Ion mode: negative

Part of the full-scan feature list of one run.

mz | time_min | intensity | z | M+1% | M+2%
134.990 | 18.38 | 1.3e1 | - | - | -
262.864 | 18.39 | 2.3e1 | - | - | -
599.717 | 18.40 | 9.7e0 | - | - | -
492.755 | 18.40 | 4.1e0 | - | - | -
623.670 | 18.40 | 3.0e0 | - | - | -
196.881 | 18.41 | 4.1e0 | - | - | -
152.901 | 18.42 | 2.4e1 | - | - | -
105.934 | 18.42 | 6.8e0 | - | - | -
492.729 | 18.42 | 4.1e0 | - | - | -
724.610 | 18.42 | 3.0e0 | - | - | -
469.784 | 18.43 | 1.7e1 | - | - | -
159.895 | 18.43 | 1.1e1 | - | - | -
161.897 | 18.43 | 9.8e0 | - | - | -
128.934 | 18.43 | 5.1e0 | - | - | -
103.952 | 18.43 | 5.1e0 | - | - | -
138.911 | 18.43 | 4.1e0 | - | - | -
708.559 | 18.43 | 4.1e0 | - | - | -
554.730 | 18.43 | 3.5e0 | - | - | -
608.691 | 18.43 | 3.0e0 | - | - | -
263.872 | 18.45 | 3.0e1 | - | - | -
164.902 | 18.45 | 7.1e0 | - | - | -
118.994 | 18.45 | 7.1e0 | - | - | -
147.881 | 18.45 | 5.1e0 | - | - | -
683.677 | 18.45 | 4.1e0 | - | - | -
639.602 | 18.45 | 3.0e0 | - | - | -
667.673 | 18.45 | 3.0e0 | - | - | -
408.770 | 18.46 | 1.3e1 | - | - | -
134.871 | 18.46 | 8.1e0 | - | - | -
568.694 | 18.46 | 5.1e0 | - | - | -
275.029 | 18.46 | 2.0e0 | - | - | -
175.853 | 18.47 | 6.1e0 | - | - | -
323.904 | 18.47 | 3.0e0 | - | - | -
160.896 | 18.48 | 9.1e0 | - | - | -
150.916 | 18.48 | 7.1e0 | - | - | -
194.911 | 18.48 | 5.1e0 | - | - | -
136.872 | 18.48 | 3.0e0 | - | - | -
334.798 | 18.49 | 1.4e1 | - | - | -
162.894 | 18.49 | 1.3e1 | - | - | -
159.888 | 18.49 | 7.1e0 | - | - | -
218.870 | 18.49 | 1.7e1 | - | - | -
364.799 | 18.49 | 1.2e1 | - | - | -
347.783 | 18.49 | 5.1e0 | - | - | -
362.806 | 18.49 | 4.1e0 | - | - | -
118.942 | 18.49 | 4.1e0 | - | - | -
687.620 | 18.49 | 3.0e0 | - | - | -
100.934 | 18.50 | 4.8e0 | - | - | -
482.762 | 18.50 | 4.1e0 | - | - | -
253.832 | 18.50 | 3.2e0 | - | - | -
689.595 | 18.50 | 2.0e0 | - | - | -
158.943 | 18.50 | 2.0e0 | - | - | -
116.932 | 18.51 | 1.6e1 | - | - | -
669.671 | 18.51 | 2.0e0 | - | - | -
303.860 | 18.52 | 7.1e0 | - | - | -
143.941 | 18.52 | 4.1e0 | - | - | -
113.941 | 18.52 | 4.1e0 | - | - | -
508.718 | 18.52 | 4.1e0 | - | - | -
300.870 | 18.52 | 3.0e0 | - | - | -
187.848 | 18.52 | 3.0e0 | - | - | -
174.881 | 18.53 | 1.7e1 | - | - | -
183.021 | 18.53 | 1.5e1 | - | - | -
104.920 | 18.53 | 2.0e0 | - | - | -
114.943 | 18.54 | 3.0e0 | - | - | -
336.863 | 18.55 | 1.1e1 | - | - | -
330.811 | 18.55 | 5.1e0 | - | - | -
160.899 | 18.56 | 1.2e1 | - | - | -
180.843 | 18.56 | 3.0e0 | - | - | -
528.717 | 18.56 | 2.0e0 | - | - | -
217.862 | 18.57 | 2.1e1 | - | - | -
523.709 | 18.57 | 4.1e0 | - | - | -
644.656 | 18.57 | 3.0e0 | - | - | -
612.679 | 18.57 | 3.0e0 | - | - | -
116.928 | 18.58 | 1.7e1 | - | - | -
158.896 | 18.58 | 8.1e0 | - | - | -
165.911 | 18.58 | 4.1e0 | - | - | -
500.721 | 18.58 | 3.0e0 | - | - | -
527.720 | 18.58 | 3.0e0 | - | - | -
171.876 | 18.59 | 6.1e0 | - | - | -
206.972 | 18.60 | 1.3e1 | - | - | -
117.937 | 18.60 | 9.1e0 | - | - | -
264.863 | 18.60 | 5.1e0 | - | - | -
454.786 | 18.60 | 4.1e0 | - | - | -
148.903 | 18.60 | 3.0e0 | - | - | -
118.994 | 18.62 | 1.0e1 | - | - | -
178.974 | 18.62 | 8.8e0 | - | - | -
541.724 | 18.62 | 6.1e0 | - | - | -
100.929 | 18.62 | 5.1e0 | - | - | -
523.695 | 18.62 | 3.0e0 | - | - | -
217.866 | 18.63 | 2.2e1 | - | - | -
377.797 | 18.63 | 3.0e0 | - | - | -
306.847 | 18.63 | 3.0e0 | - | - | -
152.899 | 18.64 | 1.6e1 | - | - | -
134.991 | 18.64 | 1.2e1 | - | - | -
129.880 | 18.64 | 6.1e0 | - | - | -
143.901 | 18.64 | 4.1e0 | - | - | -
182.906 | 18.64 | 3.0e0 | - | - | -
164.907 | 18.65 | 6.1e0 | - | - | -
144.891 | 18.67 | 4.6e0 | - | - | -
132.873 | 18.67 | 3.0e0 | - | - | -
615.669 | 18.68 | 3.0e0 | - | - | -
803.555 | 18.69 | 2.0e0 | - | - | -
206.978 | 18.70 | 1.7e1 | - | - | -
156.895 | 18.70 | 1.4e1 | - | - | -
303.864 | 18.70 | 3.4e0 | - | - | -
480.721 | 18.70 | 3.0e0 | - | - | -
180.900 | 18.71 | 5.1e0 | - | - | -
101.946 | 18.71 | 4.1e0 | - | - | -
160.892 | 18.71 | 9.6e0 | - | - | -
118.992 | 18.71 | 8.1e0 | - | - | -
158.893 | 18.71 | 5.1e0 | - | - | -
117.931 | 18.71 | 4.1e0 | - | - | -
394.754 | 18.71 | 3.0e0 | - | - | -
263.872 | 18.74 | 2.5e1 | - | - | -
161.893 | 18.75 | 6.1e0 | - | - | -
535.722 | 18.75 | 3.0e0 | - | - | -
554.717 | 18.75 | 3.0e0 | - | - | -
574.724 | 18.75 | 3.0e0 | - | - | -
262.862 | 18.76 | 1.3e1 | - | - | -
218.871 | 18.76 | 1.5e1 | - | - | -
150.919 | 18.76 | 7.1e0 | - | - | -
162.893 | 18.77 | 1.5e1 | - | - | -
496.705 | 18.77 | 5.1e0 | - | - | -
681.646 | 18.77 | 3.0e0 | - | - | -
217.863 | 18.78 | 2.0e1 | - | - | -
101.938 | 18.78 | 8.1e0 | - | - | -
159.898 | 18.79 | 1.1e1 | - | - | -
162.982 | 18.80 | 1.3e1 | - | - | -
362.800 | 18.80 | 2.0e0 | - | - | -
132.871 | 18.82 | 4.1e0 | - | - | -
295.835 | 18.83 | 3.0e0 | - | - | -
190.872 | 18.83 | 3.0e0 | - | - | -
263.868 | 18.84 | 1.9e1 | - | - | -
173.874 | 18.85 | 2.4e1 | - | - | -
190.887 | 18.85 | 5.6e0 | - | - | -
294.839 | 18.85 | 4.1e0 | - | - | -
164.900 | 18.86 | 8.8e0 | - | - | -
171.872 | 18.87 | 4.1e0 | - | - | -
134.988 | 18.87 | 1.2e1 | - | - | -
615.701 | 18.87 | 4.3e0 | - | - | -
105.935 | 18.88 | 7.5e0 | - | - | -
307.852 | 18.89 | 1.6e1 | - | - | -
150.912 | 18.89 | 5.1e0 | - | - | -
129.929 | 18.89 | 3.0e0 | - | - | -
290.805 | 18.89 | 3.0e0 | - | - | -
116.928 | 18.90 | 1.2e1 | - | - | -
235.923 | 18.90 | 5.1e0 | - | - | -
210.956 | 18.90 | 5.1e0 | - | - | -
543.711 | 18.90 | 2.0e0 | - | - | -
104.935 | 18.92 | 3.0e0 | - | - | -
187.850 | 18.92 | 2.0e0 | - | - | -
100.952 | 18.93 | 4.1e0 | - | - | -
635.655 | 18.93 | 2.0e0 | - | - | -
217.865 | 18.94 | 1.2e1 | - | - | -
178.981 | 18.94 | 9.8e0 | - | - | -
152.907 | 18.94 | 7.1e0 | - | - | -
229.030 | 18.94 | 4.4e0 | - | - | -
625.678 | 18.94 | 2.0e0 | - | - | -
235.879 | 18.94 | 2.0e0 | - | - | -
101.946 | 18.95 | 7.1e0 | - | - | -
129.882 | 18.96 | 8.6e0 | - | - | -
172.866 | 18.96 | 4.1e0 | - | - | -
218.868 | 18.97 | 1.9e1 | - | - | -
164.900 | 18.97 | 8.1e0 | - | - | -
350.856 | 18.98 | 4.1e0 | - | - | -
103.922 | 18.98 | 1.2e1 | - | - | -
101.939 | 18.98 | 5.1e0 | - | - | -
129.936 | 18.98 | 3.0e0 | - | - | -
207.925 | 19.00 | 4.1e0 | - | - | -
146.941 | 19.01 | 2.5e1 | - | - | -
184.866 | 19.01 | 2.0e0 | - | - | -
132.868 | 19.02 | 6.1e0 | - | - | -
127.878 | 19.02 | 2.0e0 | - | - | -
206.915 | 19.03 | 4.1e0 | - | - | -
217.864 | 19.04 | 1.8e1 | - | - | -
159.895 | 19.04 | 9.1e0 | - | - | -
195.911 | 19.04 | 3.0e0 | - | - | -
338.846 | 19.04 | 2.0e0 | - | - | -
162.982 | 19.05 | 2.0e1 | - | - | -
164.897 | 19.06 | 5.1e0 | - | - | -
100.933 | 19.06 | 5.1e0 | - | - | -
162.895 | 19.07 | 1.3e1 | - | - | -
103.927 | 19.07 | 1.2e1 | - | - | -
352.857 | 19.07 | 1.0e1 | - | - | -
157.939 | 19.07 | 2.0e0 | - | - | -
113.943 | 19.08 | 2.0e0 | - | - | -
174.883 | 19.09 | 1.0e1 | - | - | -
178.979 | 19.09 | 1.6e1 | - | - | -
406.745 | 19.09 | 2.0e0 | - | - | -
338.846 | 19.10 | 2.0e0 | - | - | -
103.922 | 19.11 | 1.3e1 | - | - | -
105.942 | 19.11 | 5.1e0 | - | - | -
162.986 | 19.12 | 1.6e1 | - | - | -
134.869 | 19.13 | 4.1e0 | - | - | -
178.982 | 19.14 | 8.8e0 | - | - | -
148.902 | 19.14 | 4.1e0 | - | - | -
656.730 | 19.15 | 3.0e0 | - | - | -
180.898 | 19.15 | 6.1e0 | - | - | -
144.903 | 19.15 | 4.1e0 | - | - | -
136.907 | 19.16 | 4.6e0 | - | - | -
138.008 | 19.17 | 2.0e0 | - | - | -
145.936 | 19.19 | 1.8e1 | - | - | -
